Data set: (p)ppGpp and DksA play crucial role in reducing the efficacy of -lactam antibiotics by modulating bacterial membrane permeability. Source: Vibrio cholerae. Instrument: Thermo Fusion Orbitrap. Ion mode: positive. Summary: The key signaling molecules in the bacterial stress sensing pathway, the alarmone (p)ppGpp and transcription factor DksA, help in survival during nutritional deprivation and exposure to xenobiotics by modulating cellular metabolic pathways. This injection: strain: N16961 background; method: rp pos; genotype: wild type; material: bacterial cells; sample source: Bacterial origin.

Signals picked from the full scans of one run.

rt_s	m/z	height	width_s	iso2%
75	463.131	1.9e4	313	-
75	441.111	1.9e4	18	-
75	221.059	1.9e4	18	-
75	115.039	1.4e4	14	-
75	91.039	1.3e4	242	-
75	320.145	1.1e4	11	-
75	241.180	6.9e3	19	-
75	203.107	6.5e3	18	-
75	138.055	5.9e3	19	-
77	172.977	3.4e4	48	-
77	392.034	1.0e4	11	-
77	332.280	9.9e3	19	-
77	278.233	9.4e3	7	-
77	128.107	6.3e3	18	-
78	373.105	4.3e4	90	-
78	286.090	3.9e4	9	-
78	231.098	1.6e4	16	-
78	221.982	1.2e4	7	-
78	432.023	1.2e4	7	-
78	182.985	1.1e4	28	-
78	158.045	1.1e4	21	-
78	124.120	9.5e3	7	-
80	176.055	4.6e4	11	-
80	249.108	3.0e4	16	-
80	168.066	2.6e4	12	-
80	217.082	2.3e4	14	-
80	198.037	2.3e4	12	-
80	306.300	1.3e4	274	-
80	184.986	1.3e4	72	-
80	134.045	1.2e4	7	-
80	96.045	1.1e4	7	-
80	280.097	7.7e3	12	-
80	72.937	6.2e3	12	-
82	99.044	2.5e4	313	-
82	143.959	1.7e4	214	-
82	264.108	1.3e4	9	-
82	246.097	1.0e4	7	-
82	250.201	9.8e3	39	-
82	111.055	8.0e3	12	-
82	181.086	6.6e3	21	-
84	349.055	2.3e4	23	-
84	391.109	2.2e4	184	-
84	148.043	1.1e4	9	-
84	172.141	6.9e3	14	-
84	184.058	6.9e3	19	-
84	223.097	6.1e3	21	-
85	131.034	2.6e4	11	-
85	133.035	8.2e3	26	-
85	177.127	6.7e3	14	-
85	175.096	6.5e3	12	-
87	104.053	3.5e4	9	-
87	232.997	1.1e4	7	-
87	227.164	8.7e3	39	-
87	242.220	6.0e3	12	-
87	243.196	5.8e3	21	-
89	386.047	3.5e4	14	-
89	191.179	7.3e3	11	-
91	463.990	1.2e4	11	-
91	448.018	8.9e3	7	-
91	229.180	8.8e3	39	-
91	139.139	6.4e3	12	-
93	240.108	1.8e4	9	-
93	240.165	9.6e3	19	-
93	207.211	7.9e3	87	-
93	200.972	6.5e3	11	-
93	91.054	5.8e3	14	-
93	145.097	5.4e3	11	-
94	205.071	2.5e4	12	-
94	115.038	1.5e4	41	-
94	209.190	1.4e4	480	-
94	224.078	1.1e4	11	-
94	192.979	7.6e3	48	-
94	184.969	6.3e3	11	-
96	187.060	1.5e4	11	-
96	113.964	1.4e4	154	-
96	239.237	1.3e4	159	-
96	189.992	7.7e3	18	-
96	70.065	7.6e3	64	-
98	138.043	2.8e4	9	-
98	175.002	2.4e4	9	-
98	351.055	2.1e4	7	-
98	182.104	1.9e4	9	-
98	255.268	1.7e4	187	-
98	299.294	1.7e4	184	-
98	79.054	1.3e4	443	-
98	153.055	9.9e3	168	-
98	74.068	8.7e3	41	-
98	145.954	6.4e3	19	-
98	172.992	6.2e3	14	-
100	298.115	2.1e4	9	-
100	374.103	1.2e4	12	-
100	261.009	1.1e4	7	-
100	139.039	9.6e3	25	-
100	72.937	8.3e3	35	-
100	206.102	7.5e3	49	-
101	175.024	4.8e4	12	-
101	291.951	4.6e4	12	-
101	147.029	4.4e4	12	-
101	193.034	3.9e4	11	-
101	292.959	3.9e4	12	-
